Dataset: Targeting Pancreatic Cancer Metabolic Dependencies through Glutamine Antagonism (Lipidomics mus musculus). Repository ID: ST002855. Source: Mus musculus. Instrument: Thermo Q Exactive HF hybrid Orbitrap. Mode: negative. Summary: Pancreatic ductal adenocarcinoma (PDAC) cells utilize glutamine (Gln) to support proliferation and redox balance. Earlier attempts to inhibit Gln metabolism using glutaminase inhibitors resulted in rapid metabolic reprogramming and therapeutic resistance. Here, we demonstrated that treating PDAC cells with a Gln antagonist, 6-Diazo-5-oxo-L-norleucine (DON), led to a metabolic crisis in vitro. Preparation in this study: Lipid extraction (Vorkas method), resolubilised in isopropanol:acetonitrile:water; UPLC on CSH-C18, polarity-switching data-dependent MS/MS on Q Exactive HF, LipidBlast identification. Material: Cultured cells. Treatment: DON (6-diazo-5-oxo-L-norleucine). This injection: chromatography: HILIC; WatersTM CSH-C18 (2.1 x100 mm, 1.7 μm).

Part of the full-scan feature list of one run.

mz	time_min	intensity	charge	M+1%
425.266	19.62	6.0e3	-	-
499.267	19.62	6.0e3	-	-
397.235	19.64	1.3e4	-	-
355.188	19.64	1.2e4	-	-
351.193	19.64	1.1e4	-	-
414.250	19.64	1.0e4	-	-
411.214	19.64	9.1e3	-	-
471.271	19.64	8.8e3	-	-
400.209	19.64	8.7e3	-	-
398.194	19.64	8.0e3	-	-
397.199	19.64	7.1e3	-	-
388.209	19.64	6.3e3	-	-
383.183	19.64	6.2e3	-	-
371.219	19.67	1.5e4	-	-
353.209	19.67	1.3e4	-	-
399.250	19.67	1.3e4	-	-
369.203	19.67	1.3e4	-	-
381.204	19.67	1.2e4	-	-
441.261	19.67	1.1e4	-	-
411.250	19.67	9.9e3	-	-
455.277	19.67	9.4e3	-	-
367.188	19.67	9.1e3	-	-
453.261	19.67	8.4e3	-	-
352.188	19.67	7.9e3	-	-
382.199	19.67	7.6e3	-	-
364.188	19.67	7.0e3	-	-
456.272	19.67	6.8e3	-	-
501.282	19.67	6.4e3	-	-
412.209	19.67	6.1e3	-	-
398.230	19.69	1.2e4	-	-
427.245	19.69	1.1e4	-	-
395.219	19.69	1.1e4	-	-
366.204	19.69	1.1e4	-	-
354.204	19.69	9.7e3	-	-
409.235	19.69	9.5e3	-	-
449.313	19.69	9.1e3	-	-
368.219	19.69	9.0e3	-	-
412.246	19.69	9.0e3	-	-
442.256	19.69	9.0e3	-	-
378.204	19.69	8.4e3	-	-
